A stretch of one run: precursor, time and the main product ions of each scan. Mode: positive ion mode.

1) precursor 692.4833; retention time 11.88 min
mz,intensity
234.2048,1
277.2194,2
451.2382,1
463.3585,1
493.3092,1
537.3373,3
538.3232,1
581.3696,2
625.3931,4
626.3964,2
627.4017,1
669.4186,2
692.4834,100

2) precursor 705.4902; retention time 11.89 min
mz,intensity
133.0860,2
147.0795,1
233.1917,2
277.2208,3
355.0741,1
436.2688,1
537.3475,2
538.3436,1
581.3614,3
582.3637,1
625.3954,6
626.4045,1
627.4005,1
669.4163,1
703.5126,1
703.5751,1
705.4921,100

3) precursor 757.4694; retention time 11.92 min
mz,intensity
221.0840,2
327.2251,2
404.2626,2
727.5045,3
728.0157,3
754.5928,2
755.5045,2
757.4692,100

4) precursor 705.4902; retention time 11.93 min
mz,intensity
133.0893,1
147.0802,1
149.1019,1
159.1183,1
233.1913,3
277.2210,2
299.0671,1
304.2342,1
355.0688,1
363.1734,1
407.2066,1
449.2830,1
479.2826,1
493.3062,1
537.3369,2
538.3439,1
581.3633,2
582.3629,1
625.3939,3
626.4039,1
627.4122,1
649.4282,1
669.4148,2
670.4219,1
703.3867,1
703.5118,1
705.4908,100

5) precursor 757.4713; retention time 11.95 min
mz,intensity
686.5120,3
727.5071,2
755.0190,2
757.4702,100

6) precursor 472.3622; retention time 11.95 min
mz,intensity
138.9890,3
208.0455,4
470.3804,2
472.3612,100

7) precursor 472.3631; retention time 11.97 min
mz,intensity
123.1087,1
208.0414,2
472.3618,100

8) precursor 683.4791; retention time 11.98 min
mz,intensity
147.0845,1
233.1895,2
327.2276,4
403.2580,3
493.3214,2
537.3503,1
581.3664,5
582.3766,1
625.3922,3
681.5669,2
683.4769,100

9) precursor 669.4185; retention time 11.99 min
mz,intensity
233.1927,1
493.3247,1
537.3544,1
581.3615,1
625.3914,1
666.7823,1
669.4184,100

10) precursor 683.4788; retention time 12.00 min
mz,intensity
233.1877,1
328.2301,1
403.2637,1
493.3198,2
494.3233,1
537.3380,2
581.3687,2
582.3754,1
625.4010,2
626.3972,1
680.4813,1
681.4358,2
681.5012,1
683.4782,100

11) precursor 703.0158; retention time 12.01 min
mz,intensity
277.2123,24
355.0733,27
375.2500,31
435.2707,42
437.2735,24
462.2668,100
463.2689,43
493.3092,38
537.3380,27
581.3663,38
582.3661,24
625.3945,45
699.7104,29

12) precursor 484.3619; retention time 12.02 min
mz,intensity
90.9798,5
228.2357,6
283.2724,5
484.3609,100

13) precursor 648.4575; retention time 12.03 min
mz,intensity
95.0877,6
537.3353,6
646.5004,7
648.4592,100

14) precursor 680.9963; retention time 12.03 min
mz,intensity
451.2370,56
493.3167,67
537.3418,86
538.3460,59
581.3685,83
582.3748,77
625.3883,100
626.4050,59

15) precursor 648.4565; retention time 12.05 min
mz,intensity
537.3439,6
581.3703,8
645.5217,6
648.4581,100

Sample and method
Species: Homo sapiens
MS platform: maXis
Preparation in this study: Feces extracted in 50% MeOH with sulfamethazine, diluted 10x, C18 reversed-phase UHPLC on a Bruker maXis Impact QTOF.
Clinical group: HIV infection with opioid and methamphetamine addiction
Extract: 50% methanol
Treatment: with buffer
Method: C18 RP-UHPLC, Bruker maXis Impact
Material: feces
Project: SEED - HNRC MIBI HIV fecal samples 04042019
